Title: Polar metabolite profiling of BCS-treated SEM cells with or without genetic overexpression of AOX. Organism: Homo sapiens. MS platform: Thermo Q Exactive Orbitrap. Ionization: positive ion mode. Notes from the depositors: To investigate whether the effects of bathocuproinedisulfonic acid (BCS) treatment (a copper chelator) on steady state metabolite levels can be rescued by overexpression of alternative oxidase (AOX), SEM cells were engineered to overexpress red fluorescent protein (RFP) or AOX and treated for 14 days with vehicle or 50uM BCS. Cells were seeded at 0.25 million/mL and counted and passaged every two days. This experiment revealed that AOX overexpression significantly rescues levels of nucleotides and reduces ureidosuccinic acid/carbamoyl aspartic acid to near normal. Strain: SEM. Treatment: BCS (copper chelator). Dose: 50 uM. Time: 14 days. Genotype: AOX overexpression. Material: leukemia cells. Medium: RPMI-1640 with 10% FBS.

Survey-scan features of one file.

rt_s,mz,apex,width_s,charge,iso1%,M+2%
737,322.991,9.1e4,15,-,-,-
737,710.500,8.0e4,41,-,-,-
737,828.752,7.8e4,28,-,-,-
737,341.001,7.4e4,15,-,-,-
737,243.054,7.3e4,37,-,-,-
737,823.422,6.0e4,17,2,92,-
737,250.050,4.2e4,24,-,-,-
737,987.906,4.0e4,12,-,-,-
737,166.071,3.3e4,18,-,-,-
737,362.983,3.1e4,12,-,-,-
738,710.071,2.9e5,48,-,-,-
738,606.082,8.3e4,11,-,-,-
738,152.056,3.7e4,46,-,-,-
738,296.205,3.3e4,11,-,-,-
738,232.042,3.1e4,8,-,-,-
740,830.586,5.6e4,49,-,-,-
740,993.098,4.8e4,32,-,-,-
740,988.306,4.2e4,26,-,-,-
741,827.916,2.0e5,20,3,120,-
741,304.022,1.6e5,21,1,22,19
741,345.048,1.5e5,20,1,26,20
741,706.219,1.1e5,66,-,-,-
741,483.971,1.1e5,20,-,-,-
741,993.299,1.0e5,31,1,43,-
741,278.973,9.3e4,21,-,-,-
741,499.949,7.5e4,20,-,-,-
741,271.005,5.9e4,11,-,-,-
741,286.979,4.4e4,8,-,-,-
741,416.984,4.0e4,37,-,-,-
741,296.984,3.5e4,14,-,-,-
743,505.957,3.6e5,18,-,-,-
743,189.159,2.8e5,17,1,9,-
743,319.999,2.1e5,21,-,-,-
743,385.045,1.7e5,17,-,-,-
743,993.700,1.5e5,29,-,-,-
743,367.091,1.1e5,86,-,-,-
743,823.589,1.0e5,14,-,-,-
743,259.938,9.8e4,21,-,-,-
743,176.139,8.9e4,23,-,-,-
743,823.756,6.7e4,40,-,-,-
743,292.988,5.4e4,11,-,-,-
743,546.986,5.2e4,17,-,-,-
743,383.020,4.3e4,12,-,-,-
743,477.966,4.2e4,17,-,-,-
743,221.003,4.2e4,93,-,-,-
743,210.100,4.1e4,115,-,-,-
743,158.094,3.9e4,68,-,-,-
743,522.986,3.1e4,8,-,-,-
744,710.214,2.2e5,51,-,-,-
744,234.076,2.1e5,24,-,-,-
744,993.499,1.5e5,34,-,-,-
744,284.991,1.0e5,23,-,-,-
744,993.900,1.0e5,14,-,-,-
744,387.041,7.4e4,15,-,-,-
744,527.940,7.3e4,17,-,-,-
744,322.032,5.7e4,18,-,-,-
744,706.506,5.6e4,63,-,-,-
744,507.961,5.5e4,15,-,-,-
746,464.938,9.2e4,23,-,-,-
746,361.038,6.9e4,14,-,-,-
746,994.101,6.3e4,40,-,-,-
746,364.202,4.1e4,6,-,-,-
747,827.749,8.7e4,18,-,-,-
747,378.065,3.8e4,11,-,-,-
747,151.075,3.2e4,183,-,-,-
749,306.092,4.2e5,9,1,10,-
749,328.073,3.0e5,11,-,-,-
749,263.087,8.2e4,11,-,-,-
749,344.047,6.2e4,9,-,-,-
749,198.112,3.1e4,110,-,-,-
750,218.987,5.4e4,9,-,-,-
752,115.086,2.6e5,15,-,-,-
752,70.065,6.7e4,18,-,-,-
752,261.120,3.6e4,23,-,-,-
753,402.085,6.1e4,12,-,-,-
753,112.050,5.2e4,45,-,-,-
753,407.041,4.2e4,11,-,-,-
755,302.988,3.4e4,9,-,-,-
758,369.247,1.4e5,18,1,19,-
758,114.055,3.1e4,320,-,-,-
760,424.100,1.0e5,11,-,-,-
761,164.128,3.4e4,105,-,-,-
763,139.050,6.4e4,478,-,-,-
764,138.091,5.2e4,476,-,-,-
766,830.503,3.4e4,26,-,-,-
770,161.128,4.4e5,19,1,9,-
770,144.102,1.8e5,19,-,-,-
777,178.107,3.7e4,111,-,-,-
778,598.066,5.1e4,11,-,-,-
778,710.644,5.0e4,8,-,-,-
778,243.157,4.0e4,23,-,-,-
780,545.964,2.1e5,22,1,29,-
780,563.974,9.3e4,22,1,26,-
780,586.991,8.2e4,17,-,-,-
780,405.007,5.9e4,11,-,-,-
780,175.144,4.5e4,23,-,-,-
780,562.990,4.2e4,20,-,-,-
780,561.940,4.1e4,22,-,-,-
781,567.943,5.4e4,19,-,-,-
783,152.056,6.9e4,59,-,-,-
